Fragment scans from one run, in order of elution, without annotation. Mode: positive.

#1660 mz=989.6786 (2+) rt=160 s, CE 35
Product m/z | 168.522 | 173.463 | 256.685 | 278.288 | 295.975 | 401.284 | 447.126 | 508.571 | 649.916 | 935.193 | 985.130 | 1163.272 | 1468.585
relative abundance | 11 | 100 | 13 | 14 | 13 | 12 | 13 | 14 | 13 | 14 | 15 | 13 | 16

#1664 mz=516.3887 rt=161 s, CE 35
Product m/z | 95.086 | 101.922 | 122.878 | 226.169 | 275.113 | 289.302 | 311.258 | 316.868 | 471.814 | 481.353
relative abundance | 75 | 62 | 61 | 72 | 65 | 70 | 100 | 62 | 71 | 83

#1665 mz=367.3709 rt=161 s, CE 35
Product m/z | 72.081 | 85.913 | 117.091 | 124.977 | 239.765 | 275.096 | 322.310
relative abundance | 74 | 78 | 100 | 62 | 66 | 66 | 91

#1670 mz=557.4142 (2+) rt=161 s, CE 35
Product m/z | 117.091 | 133.086 | 173.461 | 177.112 | 199.125 | 221.139 | 243.152 | 265.166 | 283.176 | 309.192 | 313.310 | 353.218 | 372.233 | 428.264 | 428.766 | 436.776 | 437.278 | 591.358 | 635.391 | 652.410 | 679.412 | 740.463 | 767.468 | 785.491 | 832.635 | 876.667 | 920.693 | 964.719
relative abundance | 9 | 100 | 43 | 50 | 13 | 24 | 14 | 6 | 9 | 13 | 6 | 7 | 7 | 15 | 8 | 6 | 7 | 7 | 9 | 7 | 10 | 11 | 7 | 6 | 9 | 8 | 9 | 9

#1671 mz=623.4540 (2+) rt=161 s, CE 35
Product m/z | 117.091 | 124.081 | 131.071 | 133.086 | 134.089 | 140.103 | 154.047 | 171.038 | 173.455 | 173.465 | 175.097 | 177.105 | 177.112 | 178.662 | 199.126 | 216.275 | 221.139 | 248.717 | 265.165 | 302.237 | 313.311 | 353.217 | 554.977 | 627.415 | 920.688 | 991.923 | 1009.740 | 1052.771
relative abundance | 11 | 10 | 9 | 100 | 7 | 7 | 7 | 7 | 26 | 46 | 10 | 10 | 56 | 7 | 21 | 7 | 41 | 9 | 12 | 8 | 10 | 12 | 8 | 10 | 12 | 9 | 11 | 16

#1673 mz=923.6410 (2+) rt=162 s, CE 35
Product m/z | 173.454 | 173.463 | 174.900 | 177.112 | 199.125 | 221.139 | 225.332 | 229.651 | 255.118 | 307.591 | 356.297 | 369.649 | 381.643 | 410.988 | 503.010 | 613.222 | 770.550 | 915.629 | 925.148 | 1053.866 | 1391.673
relative abundance | 28 | 100 | 14 | 45 | 19 | 26 | 20 | 17 | 15 | 16 | 15 | 15 | 17 | 19 | 19 | 17 | 18 | 25 | 24 | 20 | 18

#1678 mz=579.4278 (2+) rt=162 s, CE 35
Product m/z | 107.116 | 107.796 | 112.191 | 117.091 | 120.000 | 123.993 | 127.345 | 133.086 | 173.458 | 173.467 | 177.112 | 192.533 | 210.580 | 221.138 | 230.754 | 250.841 | 265.666 | 860.415
relative abundance | 6 | 6 | 8 | 16 | 7 | 8 | 8 | 100 | 53 | 23 | 40 | 9 | 12 | 11 | 10 | 10 | 10 | 11

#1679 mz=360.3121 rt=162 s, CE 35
Product m/z | 67.079 | 132.828 | 198.018 | 213.033 | 228.897 | 260.225 | 295.048
relative abundance | 72 | 77 | 75 | 78 | 89 | 81 | 100

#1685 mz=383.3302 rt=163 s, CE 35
Product m/z | 86.060 | 88.076 | 149.095 | 203.982 | 301.362 | 338.017 | 339.724 | 340.365 | 348.913 | 383.332
relative abundance | 100 | 58 | 41 | 40 | 39 | 43 | 37 | 40 | 42 | 46

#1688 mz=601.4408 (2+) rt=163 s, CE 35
Product m/z | 116.270 | 117.091 | 120.484 | 125.439 | 128.640 | 133.086 | 133.215 | 161.264 | 173.463 | 177.112 | 190.046 | 196.664 | 209.465 | 456.928 | 831.136
relative abundance | 6 | 14 | 6 | 7 | 7 | 100 | 8 | 8 | 85 | 37 | 8 | 9 | 8 | 9 | 12

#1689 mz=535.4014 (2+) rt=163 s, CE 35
Product m/z | 102.067 | 117.091 | 133.086 | 155.099 | 173.455 | 173.465 | 175.097 | 177.112 | 199.126 | 221.139 | 243.152 | 283.175 | 313.310 | 353.218 | 357.338 | 406.250 | 406.752 | 503.307 | 526.888 | 547.331 | 564.360 | 591.363 | 608.385 | 635.387 | 696.438 | 740.460 | 832.631 | 876.665
relative abundance | 9 | 11 | 100 | 7 | 21 | 25 | 8 | 53 | 12 | 33 | 8 | 7 | 9 | 7 | 8 | 17 | 12 | 11 | 12 | 13 | 7 | 15 | 11 | 11 | 11 | 11 | 7 | 9

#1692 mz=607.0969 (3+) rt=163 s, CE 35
Product m/z | 147.290 | 147.326 | 147.336 | 147.346 | 147.356 | 147.366 | 147.375 | 150.411 | 166.526 | 171.146 | 173.456 | 173.466 | 177.112 | 199.125 | 201.237 | 221.139 | 243.152 | 258.532 | 353.218 | 443.189 | 1725.882
relative abundance | 13 | 13 | 15 | 20 | 48 | 28 | 19 | 11 | 15 | 12 | 71 | 42 | 100 | 14 | 13 | 36 | 15 | 15 | 18 | 17 | 18

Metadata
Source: Homo sapiens
Instrument: Obitrap ID-X Tribrid
Run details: clinical group: deceased body donor; method: reversed-phase C18, positive ESI, lipidomics; decomposition stage: Fresh; material: tibial bone; time: 2-10 days (fresh, pre-placement)
Project: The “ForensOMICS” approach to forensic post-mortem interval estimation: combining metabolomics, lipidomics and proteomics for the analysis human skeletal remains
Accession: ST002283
